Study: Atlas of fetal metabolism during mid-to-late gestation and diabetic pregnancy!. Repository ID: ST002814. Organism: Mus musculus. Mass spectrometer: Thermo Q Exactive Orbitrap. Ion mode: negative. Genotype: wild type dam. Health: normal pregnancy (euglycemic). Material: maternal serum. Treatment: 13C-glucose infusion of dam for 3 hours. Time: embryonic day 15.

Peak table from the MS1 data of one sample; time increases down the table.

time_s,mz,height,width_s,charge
400,267.9912,1.8e5,21,-
400,80.9636,1.8e5,33,-
400,290.0056,1.3e5,21,-
400,185.0205,1.2e5,15,-
400,292.0033,1.2e5,24,-
400,224.0010,1.0e5,24,-
400,288.9916,1.0e5,21,-
400,290.9897,1.0e5,27,-
400,239.0026,9.8e4,15,-
400,332.0159,9.6e4,18,-
400,256.0582,9.6e4,21,-
400,314.9038,9.2e4,12,-
400,288.9079,8.6e4,12,-
400,160.0234,7.3e4,15,-
400,187.0367,6.9e4,15,-
400,207.0499,6.7e4,15,-
400,247.9430,6.0e4,18,-
400,201.0754,6.0e4,18,-
400,282.1182,5.7e4,12,-
403,167.0749,5.1e5,18,-
403,351.0559,5.0e5,15,-
403,158.0321,5.0e5,15,-
403,157.0130,4.7e5,12,-
403,360.0286,4.7e5,18,1
403,204.9935,4.5e5,15,-
403,157.0561,4.3e5,15,-
403,96.9575,3.9e5,15,-
403,96.9784,3.8e5,27,-
403,160.0599,3.7e5,15,-
403,177.0390,3.4e5,86,1
403,156.9827,3.0e5,15,-
403,286.0691,2.9e5,15,-
403,316.0789,2.8e5,15,-
403,157.0860,2.6e5,18,-
403,96.9427,2.6e5,21,-
403,173.0075,2.5e5,52,-
403,220.0569,2.3e5,18,-
403,253.1023,2.3e5,15,-
403,448.1303,2.3e5,21,1
403,313.0554,2.1e5,18,-
403,124.0134,2.1e5,34,-
403,225.0642,2.1e5,18,-
403,293.0535,2.0e5,18,1
403,167.0293,2.0e5,18,-
403,353.0529,1.8e5,18,-
403,96.9646,1.7e5,21,-
403,252.0986,1.6e5,15,-
403,170.8318,1.6e5,21,-
403,96.9708,1.5e5,21,-
403,152.8821,1.4e5,27,-
403,290.0872,1.4e5,15,-
403,98.9542,1.4e5,21,-
403,198.9529,1.3e5,12,-
403,273.1000,1.2e5,21,-
403,325.0634,1.2e5,24,-
403,236.0763,1.2e5,24,-
403,247.0925,1.2e5,18,-
403,194.0090,1.1e5,12,-
403,338.0612,1.1e5,12,-
403,304.0149,1.1e5,27,-
403,368.0463,1.1e5,15,-
403,190.0497,1.0e5,24,-
403,162.0666,1.0e5,15,-
403,110.8974,9.9e4,24,-
403,98.9390,9.8e4,18,-
403,366.0482,9.7e4,12,-
403,281.0867,9.7e4,18,-
403,140.8709,9.7e4,21,-
403,96.9205,9.5e4,30,-
403,318.0761,9.4e4,12,-
403,274.0502,8.6e4,12,-
403,222.0640,8.6e4,12,-
403,329.9213,8.5e4,12,-
403,181.0273,8.0e4,27,-
403,201.0157,7.9e4,12,-
403,282.0323,7.7e4,24,-
403,250.0490,7.6e4,12,-
403,349.0317,7.3e4,12,-
403,120.0109,7.1e4,18,-
403,361.0056,6.2e4,27,-
403,132.8662,5.1e4,15,-
403,112.9840,4.8e4,46,-
406,94.9235,4.9e5,30,-
406,344.0737,4.4e5,12,-
406,283.0286,4.3e5,15,-
406,257.0534,3.5e5,18,1
406,209.0288,3.4e5,33,-
406,218.9395,2.6e5,21,-
406,154.0259,2.5e5,12,-
406,348.0858,2.3e5,24,-
406,251.0954,2.2e5,15,-
406,140.0085,2.1e5,15,-
406,326.0634,2.0e5,15,-
406,226.9950,2.0e5,45,-
406,189.0867,1.8e5,39,-
406,176.0080,1.8e5,15,-
406,311.1074,1.7e5,12,-
406,256.1122,1.6e5,18,-
406,206.0478,1.6e5,18,-
406,72.9416,1.5e5,15,-
406,276.0938,1.5e5,12,-
406,118.0149,1.5e5,15,-
406,220.9364,1.5e5,21,-
406,150.8849,1.4e5,21,-
406,330.0181,1.2e5,21,-
406,318.0089,1.2e5,12,-
406,168.8345,1.1e5,21,-
406,337.0373,1.1e5,12,-
406,289.0789,1.0e5,15,-
406,172.8284,9.4e4,18,-
406,102.0180,9.0e4,85,-
406,188.0915,8.7e4,15,-
406,233.0767,8.5e4,12,-
406,272.9530,8.5e4,15,-
406,138.0180,8.4e4,187,-
406,308.9294,7.9e4,21,-
406,438.1457,7.7e4,15,-
406,310.9263,7.5e4,21,-
406,70.9445,7.5e4,15,-
406,232.0814,7.5e4,49,-
406,100.9695,5.8e4,18,-
406,289.0685,4.8e4,15,-
409,215.0684,5.0e5,15,-
409,87.0072,4.1e5,52,-
409,299.0233,4.0e5,18,-
409,157.0147,3.7e5,15,-
409,96.9583,3.7e5,24,-
409,319.0048,3.6e5,15,1
409,96.9796,3.1e5,18,-
409,147.0394,3.1e5,15,-
409,157.0584,2.5e5,15,-
409,306.0987,2.3e5,18,-
409,195.0387,2.2e5,12,-
409,157.0883,2.1e5,24,-
409,96.9715,2.0e5,24,-
409,185.0109,2.0e5,15,-
409,216.9953,1.9e5,15,-
409,217.0654,1.7e5,46,-
409,72.0076,1.6e5,21,-
409,98.9551,1.3e5,15,-
409,139.9830,1.3e5,21,-
409,96.9758,1.1e5,91,-
409,321.0813,1.1e5,18,-
409,373.0750,1.1e5,27,-
409,304.1332,1.0e5,27,-
409,98.9913,1.0e5,27,-
409,298.0269,1.0e5,12,-
409,161.0075,1.0e5,42,-
409,90.0172,9.5e4,46,-
409,306.0115,8.5e4,24,-
409,96.9724,8.0e4,18,-
409,150.0487,7.6e4,21,-
409,186.0869,7.2e4,18,-
409,154.8792,6.7e4,15,-
409,230.0656,6.0e4,21,-
409,189.0753,6.0e4,21,-
409,238.9857,5.9e4,24,-
409,96.9815,5.1e4,21,-
412,261.9911,4.9e5,27,-
412,298.1132,4.1e5,33,1
412,194.9758,3.8e5,9,1
412,96.9933,2.7e5,24,-
412,274.9762,2.7e5,12,-
412,276.9740,2.4e5,15,-
412,133.0505,2.2e5,36,-
412,118.0350,1.9e5,18,-
412,265.9960,1.9e5,27,-
412,118.0830,1.7e5,12,-
412,263.9978,1.7e5,42,-
412,196.0629,1.7e5,33,-
412,195.0319,1.5e5,18,-
412,108.9003,1.1e5,27,-
412,195.0643,1.0e5,16,-
412,140.0701,8.4e4,141,-
412,72.9915,7.9e4,46,-
412,198.0286,7.0e4,12,-
412,255.0125,6.3e4,18,-
412,134.8930,5.5e4,33,-
414,263.9892,4.5e5,30,1
414,212.0193,3.4e5,16,-
414,391.1078,3.4e5,12,-
414,115.0020,2.1e5,85,-
414,233.9873,2.0e5,16,-
414,401.0993,1.8e5,12,-
414,118.0627,1.7e5,24,-
414,402.1030,1.6e5,15,-
414,205.0701,6.3e4,24,-
418,195.0182,5.1e5,21,1
418,195.0780,4.9e5,24,-
418,195.0423,2.6e5,15,-
418,381.1328,2.3e5,21,-
418,235.9850,2.1e5,16,-
418,377.1193,2.0e5,24,-
418,378.1227,1.9e5,18,-
418,312.1047,1.7e5,12,-
418,388.1232,1.5e5,18,-
418,398.0969,1.5e5,12,-
418,154.0392,1.5e5,27,-
418,195.0865,1.5e5,21,-
418,369.0829,1.4e5,15,-
418,154.0670,9.9e4,12,-
418,195.0141,9.7e4,24,-
418,159.0647,9.5e4,33,-
418,233.0294,8.7e4,15,-
418,316.1135,7.8e4,18,-
418,345.1024,7.3e4,12,-
418,405.1146,7.2e4,24,-
418,302.1344,4.8e4,15,-
421,190.0309,4.2e5,18,-
421,387.1111,3.0e5,24,-
421,194.9792,2.9e5,24,1
421,190.0375,2.6e5,21,-
421,155.0576,1.3e5,27,-
421,309.1304,1.1e5,12,-
421,192.0344,8.3e4,15,-
421,417.0687,7.2e4,18,-
421,403.0797,6.1e4,15,-
424,166.0373,4.8e5,15,-
424,297.1070,4.0e5,12,-
424,282.0639,4.0e5,25,1
424,353.0875,3.9e5,22,1
424,334.1242,3.7e5,31,1
424,217.1144,2.2e5,40,1
424,183.9615,2.0e5,15,-
424,293.0091,2.0e5,18,-
424,318.0404,1.7e5,18,-
424,215.0106,1.7e5,15,-
424,217.0177,1.6e5,12,-
424,170.0557,1.6e5,24,-
424,168.0343,1.6e5,12,-
424,215.0485,1.5e5,40,-
424,388.1143,1.4e5,27,-
424,221.1392,1.4e5,40,-
424,352.0917,1.3e5,21,-
424,168.0487,1.2e5,52,-
424,340.1442,9.9e4,37,-
424,359.1080,9.8e4,18,-
424,229.0818,8.9e4,30,-
424,392.1288,7.9e4,21,-
424,217.1229,7.5e4,34,-
424,288.0843,7.4e4,15,-
424,218.1273,7.3e4,27,-
424,295.0056,6.4e4,18,-
424,327.0856,6.2e4,31,-
427,123.9892,3.8e5,15,-
427,386.1446,2.9e5,21,-
427,215.9984,1.6e5,15,-
427,281.0259,1.6e5,21,-
427,217.0023,1.2e5,36,-
427,225.0529,8.3e4,31,-
427,549.1725,7.8e4,24,-
427,89.0317,7.6e4,25,-
427,224.0552,4.7e4,18,-
430,279.0757,4.1e5,21,-
430,511.1584,3.9e5,21,-
430,371.1162,2.7e5,37,-
430,255.0756,2.1e5,15,-
430,214.9892,2.0e5,37,-
430,372.1189,1.5e5,37,-
430,407.0782,1.4e5,24,-
430,376.1336,1.4e5,34,-
430,547.1663,1.3e5,37,-
430,88.0474,1.3e5,15,-
430,220.9625,1.1e5,37,-
430,553.1863,9.5e4,33,-
430,548.1695,9.1e4,27,-
430,133.0401,8.0e4,28,-
430,216.9858,7.2e4,24,-
430,152.0338,6.9e4,39,-
430,223.0842,6.7e4,18,-
430,130.0761,6.5e4,12,-
430,214.0711,5.3e4,30,-
430,179.0809,4.9e4,24,-
430,221.0976,4.2e4,18,-
433,316.1442,3.2e5,21,-
433,85.0279,3.2e5,43,-
433,372.1279,2.7e5,34,-
433,636.1728,2.5e5,21,-
433,149.0534,2.4e5,34,-
433,313.1339,2.4e5,24,1
433,308.1168,2.2e5,28,-
433,215.0178,1.9e5,42,-
433,103.9973,1.7e5,61,-
433,379.1438,1.3e5,34,-
433,216.1195,1.3e5,40,-
433,123.9985,1.2e5,30,-
433,761.1869,1.2e5,12,-
433,294.0277,1.2e5,30,-
433,88.0608,9.4e4,18,-
433,438.1473,8.3e4,21,-
433,218.0063,7.6e4,34,-
433,767.2421,6.5e4,12,-
433,550.1765,6.1e4,30,-
433,507.0995,5.9e4,12,-
433,343.0895,5.7e4,18,-
433,222.9607,4.8e4,18,-
433,154.0863,4.5e4,37,-
436,105.0362,5.0e5,30,-
436,505.1039,5.0e5,22,-
436,307.1134,4.6e5,30,-
436,74.0223,4.3e5,33,-
436,307.0795,4.2e5,27,1
436,102.0262,4.2e5,37,-
436,145.0406,4.1e5,30,-
436,365.1379,3.6e5,25,1
436,630.1180,2.7e5,22,-
436,145.1059,2.6e5,15,-
436,432.1273,2.4e5,27,1
436,95.0122,2.3e5,30,-
436,103.0295,1.9e5,30,-
436,121.0401,1.7e5,30,-
436,116.0328,1.7e5,34,-
436,221.0171,1.6e5,40,-
436,309.1201,1.6e5,30,-
436,73.0190,1.4e5,24,-
436,755.1325,1.3e5,15,-
436,527.0854,1.3e5,25,-
436,88.0300,1.3e5,12,-
436,132.0366,1.2e5,30,-
436,380.0894,1.2e5,24,-
436,434.1340,9.9e4,25,-
436,117.0362,9.2e4,22,-
436,364.1347,7.8e4,21,-
436,86.0313,7.2e4,24,-
436,501.0448,6.4e4,12,-
439,123.0468,4.7e5,30,-
439,120.0367,4.0e5,30,-
439,499.0491,4.0e5,19,-
439,115.0295,3.8e5,33,-
439,360.1213,3.7e5,22,-
439,167.0641,3.6e5,30,-
439,162.0473,3.2e5,42,-
439,112.0500,2.8e5,42,-
439,125.0028,2.8e5,27,-
439,361.1246,2.3e5,25,-
439,124.0118,2.3e5,27,-
439,72.0156,2.2e5,37,-
439,163.0506,1.9e5,51,-
439,183.0681,1.6e5,30,-
439,184.0713,1.5e5,37,-
439,122.0434,1.4e5,34,-
439,123.9948,1.4e5,30,-
439,145.0652,1.3e5,22,-
439,136.0501,1.3e5,37,-
439,164.0540,1.3e5,34,-
439,124.0133,1.3e5,19,-
439,382.0467,1.3e5,27,-
439,83.0123,1.1e5,33,-
439,624.0637,1.1e5,12,-
439,374.0349,9.6e4,21,-
439,363.1313,8.9e4,18,-
439,99.0071,8.2e4,49,-
439,228.0801,8.1e4,25,-
439,652.0996,7.8e4,19,-
439,262.0556,6.4e4,30,-
439,275.0455,6.2e4,46,-
439,100.0290,6.1e4,24,-
439,239.1390,6.0e4,24,-
439,179.0285,5.8e4,18,-
439,88.0483,4.8e4,25,-
439,238.1265,4.7e4,31,-
442,270.0755,4.9e5,22,-
442,146.0577,3.3e5,22,-
442,128.0530,2.4e5,24,-
442,181.0369,2.1e5,19,-
442,362.1280,2.0e5,25,-
442,271.0788,1.8e5,22,-
442,492.1175,1.4e5,30,1
442,272.0822,1.3e5,22,-
442,130.0403,1.3e5,28,-
442,173.0440,1.2e5,27,-
442,286.9766,1.2e5,19,-
442,222.0608,1.1e5,27,-
442,147.0608,1.1e5,18,-
442,272.9987,1.0e5,19,-
442,183.0338,9.8e4,12,-
442,396.0164,9.7e4,21,-
442,221.0897,9.6e4,22,-
442,108.0108,9.4e4,18,-
442,303.1046,8.6e4,18,-
442,89.0324,7.6e4,34,-
442,309.1081,7.4e4,19,-
442,89.0006,6.6e4,24,-
442,381.0827,5.7e4,40,-
442,141.0153,5.6e4,22,-
442,749.0770,4.6e4,15,-
445,329.1372,4.6e5,18,-
445,145.0800,4.4e5,18,-
445,145.1076,3.6e5,24,-
445,174.0154,2.9e5,21,-
445,145.0662,2.9e5,18,-
445,335.0938,2.7e5,33,-
445,150.0769,2.4e5,22,-
445,129.0564,2.1e5,24,-
445,191.0548,1.7e5,30,-
445,129.0371,1.5e5,30,-
445,521.0308,9.6e4,21,-
445,125.0339,9.4e4,24,-
445,288.0746,7.8e4,15,-
445,292.1332,7.8e4,12,-
